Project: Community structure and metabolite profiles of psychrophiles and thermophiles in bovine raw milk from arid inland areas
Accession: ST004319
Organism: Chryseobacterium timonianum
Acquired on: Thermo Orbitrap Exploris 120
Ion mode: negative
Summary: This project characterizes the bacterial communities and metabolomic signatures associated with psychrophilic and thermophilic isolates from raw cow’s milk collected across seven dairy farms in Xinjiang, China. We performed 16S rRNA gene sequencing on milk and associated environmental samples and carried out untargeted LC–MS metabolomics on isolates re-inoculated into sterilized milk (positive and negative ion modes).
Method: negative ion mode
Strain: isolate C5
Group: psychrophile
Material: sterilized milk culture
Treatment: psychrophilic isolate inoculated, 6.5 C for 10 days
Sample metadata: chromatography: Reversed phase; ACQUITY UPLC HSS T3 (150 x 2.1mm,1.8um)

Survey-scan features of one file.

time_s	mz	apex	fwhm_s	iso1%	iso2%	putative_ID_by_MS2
109	116.929	1.2e6	2	-	-
114	116.929	1.2e6	2	-	-
116	116.929	1.1e6	2	0	-
129	116.929	1.0e6	2	-	-
135	158.979	2.7e5	178	-	-
137	116.929	9.8e5	5	-	-
146	116.929	9.2e5	2	-	-
153	116.929	8.9e5	2	-	-
155	116.929	8.7e5	2	-	-
159	116.929	9.0e5	5	1	-
164	116.929	8.4e5	1	-	-
165	116.929	8.6e5	7	-	-
173	116.929	7.9e5	2	-	-
174	116.929	7.8e5	3	0	-
177	116.929	8.0e5	4	-	-
181	116.929	7.5e5	2	-	-
185	116.929	7.3e5	3	-	-
187	116.929	7.2e5	3	-	-
188	174.957	7.0e5	180	4	-	CH3O8S-
193	116.929	7.1e5	4	-	-
195	116.929	7.2e5	2	-	-
201	116.929	7.4e5	5	-	-
204	116.929	7.6e5	3	-	-
209	116.929	8.0e5	5	-	-
210	116.929	8.3e5	2	-	-
214	116.929	8.6e5	3	-	-
219	116.929	9.0e5	4	-	-
221	116.929	9.4e5	3	11	-
224	116.929	9.7e5	2	-	-
227	116.929	1.0e6	3	-	-
230	116.929	1.1e6	4	-	-
232	116.929	1.1e6	2	-	-
235	116.929	1.2e6	2	-	-
237	116.929	1.2e6	2	-	-
238	355.225	4.6e5	2	20	2
239	116.929	1.3e6	1	-	-
243	259.956	3.0e5	2	4	17
245	116.929	1.3e6	5	-	-
246	116.929	1.4e6	2	-	-
250	116.929	1.6e6	3	-	-
253	242.177	1.8e6	2	15	1	C13H24NO3-
253	116.929	1.8e6	5	-	-
256	116.929	1.7e6	3	0	-
259	116.929	1.4e6	3	-	-
263	285.208	5.6e5	2	19	2
267	134.895	3.1e5	25	-	-
267	333.051	4.8e5	27	18	-
270	116.929	1.6e6	10	-	-
270	287.045	4.2e5	26	-	-
271	251.097	3.8e5	2	10	6
275	134.895	3.6e5	7	-	-
276	116.929	2.1e6	6	-	-
276	134.895	4.0e5	2	-	-
277	399.182	3.3e5	2	25	-	C23H27O6-
278	116.929	2.1e6	2	0	-
278	134.895	4.4e5	4	-	-
280	116.929	2.1e6	2	-	-
282	117.929	2.7e5	3	-	-
283	293.177	7.1e6	2	19	2	C17H25O4-
283	255.073	1.6e6	30	-	-
283	393.102	8.8e5	2	28	5
283	236.106	5.0e5	2	13	-
283	329.153	3.5e5	2	23	36
283	221.155	3.0e5	2	17	-
283	356.172	2.7e5	2	21	-
283	116.929	2.5e6	4	-	-
283	117.929	2.9e5	2	-	-
284	308.993	5.1e5	24	-	-
285	309.172	3.2e5	3	22	-
285	117.929	2.8e5	2	-	-
286	116.929	2.3e6	3	-	-
286	437.198	2.8e5	2	28	-
289	134.895	5.9e5	10	-	-
289	117.929	2.6e5	2	-	-
290	116.929	2.4e6	2	0	-
292	116.929	2.3e6	3	-	-
293	283.069	2.9e5	2	11	9
293	117.929	2.8e5	5	-	-
293	263.130	3.5e5	2	14	-
295	116.929	2.2e6	2	-	-
295	368.977	3.5e5	2	8	-
295	412.967	6.5e5	2	9	-
298	117.929	2.6e5	3	-	-
299	439.214	6.1e5	3	29	7
299	116.929	2.4e6	3	-	-
302	117.929	2.7e5	2	-	-
305	100.934	4.9e5	20	-	-
305	116.929	2.5e6	6	0	-
305	285.117	3.2e5	2	19	-
305	249.150	3.0e5	2	13	-
305	425.198	7.8e6	2	28	5
305	277.145	2.7e5	2	18	-
306	117.929	2.9e5	8	-	-
306	437.198	3.1e6	3	28	4	C26H29O6-
308	116.929	2.5e6	2	-	-
309	239.129	7.4e5	3	14	-
311	435.182	2.3e6	2	30	5
312	425.198	4.7e5	4	27	4
314	116.929	2.5e6	5	0	-
314	117.929	3.0e5	6	-	-
316	437.198	2.5e5	3	29	-	C26H29O6-
317	387.287	6.1e5	3	26	4
317	117.929	2.8e5	3	-	-
319	437.245	6.7e5	2	26	5
319	100.934	7.7e5	15	-	-
319	703.402	3.0e5	2	43	16
320	297.154	2.6e6	3	17	5
320	365.074	1.2e6	2	24	6
320	667.288	1.2e6	2	47	26
320	216.854	7.2e5	4	-	-
320	745.266	4.5e5	2	53	34
320	294.832	4.3e5	3	27	12
320	265.148	2.3e7	2	13	4
320	625.241	7.0e5	2	42	31
320	531.304	3.5e5	2	26	-	C24H51O8S2-
320	338.198	3.3e5	2	21	-
321	316.891	3.3e5	51	23	-
321	221.122	3.2e5	2	-	-
321	206.155	2.7e5	3	16	-
321	425.198	5.2e5	2	26	-	C25H29O6-
322	116.929	2.5e6	17	-	-
322	117.929	3.0e5	2	-	-
323	117.929	3.0e5	9	-	-
325	272.971	3.7e5	73	-	-
328	455.209	6.6e5	3	30	-
328	239.060	3.4e6	3	-	-
328	223.029	1.4e6	3	-	-
328	240.059	4.6e5	3	9	7
328	241.057	3.4e5	3	-	-
330	100.934	1.1e6	11	-	-
331	134.895	1.6e6	23	-	-
331	411.095	5.6e5	3	27	9
331	713.310	4.6e5	5	46	34
332	311.169	9.4e6	3	19	4
332	100.934	1.2e6	3	-	-
332	425.198	8.3e5	3	28	-	C25H29O6-
334	223.134	4.2e5	3	18	-	C13H19O3-
334	309.175	1.2e7	2	16	2
334	711.314	8.7e5	2	55	-
334	409.100	4.7e5	2	27	-
334	789.292	2.8e5	2	52	-
334	669.267	2.7e5	2	44	-
334	447.084	3.5e5	3	14	28
335	100.934	1.3e6	3	-	-
337	395.061	5.0e5	22	-	-
337	439.213	4.5e5	3	28	5
338	397.058	2.5e5	22	-	-
338	422.080	2.8e5	23	29	-
338	116.929	2.2e6	7	-	-
338	117.929	2.8e5	8	-	-
339	435.182	2.8e5	3	29	-
341	353.201	9.0e6	2	18	4	C16H33O6S-
341	453.127	2.6e5	2	35	-
341	755.340	4.9e5	2	53	34
342	511.097	5.1e5	3	14	-
342	100.934	1.5e6	6	-	-
343	727.325	5.0e5	3	56	32
343	325.185	1.2e7	3	20	4
343	425.110	6.4e5	3	33	6
344	293.180	1.2e7	2	15	4
344	695.319	1.2e6	2	48	30
344	393.105	5.8e5	2	23	-
344	773.297	3.4e5	2	56	37
344	755.286	2.7e5	2	56	40
345	134.895	2.1e6	9	-	-
345	167.837	2.6e5	56	-	-
345	397.227	5.2e6	2	22	4
345	421.203	4.1e6	3	30	5	C26H29O5-
345	169.834	2.9e5	59	-	-
346	117.929	3.1e5	5	-	-
346	421.227	9.1e5	2	19	-
347	419.187	2.0e6	3	29	-	C26H27O5-
347	134.895	2.0e6	3	-	-
347	410.223	4.4e5	2	24	28
347	575.110	4.1e5	3	20	-
348	420.251	3.2e6	2	26	4
348	374.245	1.4e6	2	22	3
348	492.182	6.9e5	3	33	8
348	437.241	4.7e5	2	29	-
348	267.197	3.2e5	3	24	-
348	441.254	2.8e6	2	23	3
348	116.929	2.7e6	7	-	-
348	100.934	1.9e6	19	-	-
348	439.213	3.5e5	6	26	-
348	117.929	3.1e5	4	-	-
351	485.283	7.2e6	2	30	5
351	887.423	7.0e5	2	67	34
351	585.209	3.5e5	2	44	12
351	459.203	1.7e6	3	27	4
351	515.086	7.6e5	17	37	56
351	542.105	2.6e5	17	34	-
352	575.053	2.5e5	36	40	64
352	116.929	2.2e6	3	-	-
352	529.306	7.1e5	2	28	6
353	639.123	3.3e5	3	19	-
353	134.895	2.3e6	6	-	-
353	573.333	4.1e5	2	27	-
354	741.340	4.0e5	3	57	31
354	339.200	9.7e6	3	22	4
354	439.126	3.6e5	3	39	-
